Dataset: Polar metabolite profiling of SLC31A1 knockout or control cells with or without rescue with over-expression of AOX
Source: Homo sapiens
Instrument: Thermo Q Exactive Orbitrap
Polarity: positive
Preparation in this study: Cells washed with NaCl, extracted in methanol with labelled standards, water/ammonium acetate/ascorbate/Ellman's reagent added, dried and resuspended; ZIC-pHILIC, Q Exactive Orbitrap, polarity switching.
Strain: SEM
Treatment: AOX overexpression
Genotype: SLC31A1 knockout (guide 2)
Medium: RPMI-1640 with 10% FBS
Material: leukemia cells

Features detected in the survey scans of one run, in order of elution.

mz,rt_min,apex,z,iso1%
371.107,3.22,1.1e5,-,-
327.033,3.22,9.2e4,-,-
187.054,3.22,8.8e4,-,-
760.612,3.22,7.7e4,-,-
181.061,3.22,6.8e4,-,-
97.101,3.22,6.7e4,-,-
302.050,3.24,3.7e5,-,-
193.078,3.24,3.2e5,-,-
482.904,3.24,2.6e5,-,-
119.060,3.24,2.1e5,-,-
876.915,3.24,1.9e5,-,-
289.065,3.24,1.4e5,-,-
377.161,3.24,1.4e5,-,-
175.054,3.24,9.8e4,-,-
243.097,3.24,9.8e4,-,-
142.050,3.24,8.8e4,-,-
176.092,3.24,8.8e4,-,-
279.158,3.24,7.1e4,-,-
445.051,3.24,6.3e4,-,-
88.076,3.27,3.0e5,-,-
152.070,3.27,3.0e5,-,-
468.902,3.27,2.1e5,-,-
154.073,3.27,1.7e5,-,-
327.007,3.27,1.1e5,-,-
122.079,3.27,1.1e5,-,-
213.098,3.27,1.1e5,-,-
341.042,3.27,1.1e5,-,-
192.077,3.27,9.1e4,-,-
323.103,3.29,3.6e5,-,-
846.896,3.29,2.6e5,1,41
101.072,3.29,1.3e5,-,-
107.060,3.29,1.1e5,-,-
212.149,3.29,1.1e5,-,-
369.091,3.29,1.1e5,-,-
150.103,3.29,1.0e5,-,-
428.950,3.29,9.7e4,-,-
192.081,3.29,8.6e4,-,-
109.076,3.29,8.4e4,-,-
344.226,3.29,8.3e4,-,-
129.066,3.29,7.7e4,-,-
720.584,3.29,7.7e4,-,-
184.074,3.29,5.9e4,-,-
478.952,3.32,2.0e5,-,-
131.034,3.32,1.6e5,-,-
242.066,3.32,1.4e5,-,-
235.007,3.32,1.3e5,-,-
134.060,3.32,1.3e5,-,-
150.055,3.32,1.3e5,-,-
285.108,3.32,1.3e5,-,-
185.106,3.32,1.2e5,-,-
269.046,3.32,1.1e5,-,-
135.055,3.32,1.1e5,-,-
167.154,3.32,8.5e4,-,-
188.099,3.32,8.3e4,-,-
177.066,3.34,3.5e5,-,-
211.088,3.34,2.3e5,-,-
260.076,3.34,1.8e5,-,-
382.069,3.34,1.7e5,-,-
377.144,3.34,9.6e4,-,-
108.068,3.34,9.3e4,-,-
260.102,3.34,7.3e4,-,-
431.091,3.37,7.6e4,-,-
166.091,3.39,4.5e5,-,-
95.060,3.39,1.8e5,-,-
311.185,3.39,9.2e4,-,-
156.077,3.39,8.3e4,-,-
773.580,3.39,5.9e4,-,-
270.097,3.42,1.2e5,-,-
270.061,3.42,7.8e4,-,-
433.329,3.42,5.8e4,-,-
411.942,3.44,9.4e4,-,-
87.623,3.44,5.5e4,-,-
442.036,3.46,1.7e5,-,-
234.133,3.46,1.4e5,-,-
170.092,3.46,1.2e5,-,-
190.050,3.46,8.6e4,-,-
234.097,3.46,4.6e4,-,-
233.157,3.49,1.5e5,-,-
166.042,3.51,8.9e4,-,-
185.027,3.51,8.0e4,-,-
151.050,3.51,6.0e4,-,-
133.076,3.54,2.8e5,1,13
663.451,3.54,6.0e4,-,-
300.201,3.54,4.9e4,-,-
187.079,3.56,6.4e4,-,-
273.108,3.56,6.3e4,-,-
210.087,3.56,5.0e4,-,-
310.102,3.56,5.0e4,-,-
90.547,3.56,4.1e4,-,-
215.066,3.59,2.2e5,-,-
843.938,3.59,1.6e5,-,-
178.050,3.59,1.1e5,-,-
144.085,3.59,6.8e4,-,-
166.092,3.61,2.0e5,-,-
243.061,3.61,2.0e5,-,-
449.967,3.61,1.6e5,-,-
412.935,3.61,8.9e4,-,-
388.086,3.61,7.3e4,-,-
163.133,3.61,6.8e4,-,-
272.088,3.61,5.3e4,-,-
168.098,3.61,4.7e4,-,-
212.164,3.63,7.4e4,-,-
167.074,3.63,5.2e4,-,-
230.066,3.66,4.2e5,-,-
257.063,3.66,3.6e5,-,-
229.118,3.66,3.2e5,-,-
154.050,3.66,1.1e5,-,-
257.185,3.66,1.0e5,-,-
150.112,3.66,6.9e4,-,-
114.055,3.66,6.0e4,-,-
791.555,3.66,4.5e4,-,-
842.943,3.68,2.8e5,-,-
268.104,3.68,2.6e5,-,-
445.944,3.68,1.8e5,-,-
90.108,3.68,9.2e4,-,-
844.940,3.68,7.3e4,-,-
297.126,3.68,7.2e4,-,-
420.956,3.68,6.7e4,-,-
446.225,3.68,5.9e4,-,-
72.044,3.71,5.1e4,-,-
256.129,3.71,4.7e4,-,-
169.085,3.71,3.8e4,-,-
237.169,3.73,4.9e4,-,-
74.060,3.76,3.5e5,-,-
258.074,3.76,3.4e5,-,-
179.081,3.76,1.2e5,-,-
434.311,3.76,6.2e4,-,-
173.201,3.76,4.9e4,-,-
438.377,3.76,3.9e4,-,-
413.993,3.78,3.0e5,-,-
226.118,3.78,2.3e5,-,-
413.982,3.78,2.0e5,-,-
413.967,3.78,6.1e4,-,-
140.082,3.78,5.9e4,-,-
300.201,3.78,5.4e4,-,-
745.553,3.78,5.2e4,-,-
383.118,3.78,5.0e4,-,-
247.119,3.78,4.5e4,-,-
274.274,3.81,5.7e4,-,-
210.087,3.81,5.5e4,-,-
262.092,3.81,5.0e4,-,-
369.108,3.83,8.0e4,-,-
257.112,3.83,6.5e4,-,-
394.287,3.83,6.1e4,-,-
380.166,3.83,5.6e4,-,-
251.066,3.83,5.5e4,-,-
168.079,3.83,4.8e4,-,-
128.143,3.83,4.8e4,-,-
157.061,3.83,3.4e4,-,-
257.088,3.85,2.5e5,-,-
414.027,3.85,1.2e5,-,-
265.062,3.85,9.6e4,-,-
257.189,3.85,9.4e4,-,-
100.076,3.85,7.1e4,-,-
293.124,3.85,7.1e4,-,-
341.042,3.85,6.5e4,-,-
352.320,3.85,5.5e4,-,-
280.129,3.85,5.2e4,-,-
206.092,3.85,5.1e4,-,-
720.584,3.85,3.7e4,-,-
176.082,3.85,3.7e4,-,-
298.110,3.85,3.7e4,-,-
90.108,3.88,1.6e5,-,-
257.184,3.88,1.1e5,-,-
794.598,3.88,6.7e4,-,-
428.949,3.88,6.7e4,-,-
396.978,3.88,5.3e4,-,-
90.217,3.88,4.9e4,-,-
335.006,3.88,4.3e4,-,-
295.210,3.88,4.2e4,-,-
299.123,3.88,4.2e4,-,-
445.951,3.90,1.4e5,-,-
269.076,3.90,1.3e5,-,-
414.225,3.90,6.7e4,-,-
446.110,3.90,5.7e4,-,-
431.035,3.90,5.1e4,-,-
257.091,3.93,3.2e5,-,-
285.054,3.93,1.0e5,-,-
257.099,3.93,5.8e4,-,-
152.090,3.93,5.7e4,-,-
413.786,3.93,5.2e4,-,-
146.045,3.95,8.6e4,-,-
264.078,3.95,7.6e4,-,-
156.085,3.95,6.4e4,-,-
164.055,3.98,1.3e5,-,-
237.087,3.98,7.9e4,-,-
127.032,3.98,7.6e4,-,-
257.055,3.98,7.0e4,-,-
158.190,3.98,6.6e4,-,-
227.066,3.98,6.2e4,-,-
445.108,4.00,2.2e5,-,-
131.053,4.00,1.0e5,-,-
199.071,4.00,6.8e4,-,-
79.029,4.00,6.6e4,-,-
384.102,4.00,5.3e4,-,-
170.117,4.00,5.0e4,-,-
311.134,4.00,4.8e4,-,-
202.180,4.00,4.8e4,-,-
231.069,4.00,4.6e4,-,-
116.070,4.00,4.2e4,-,-
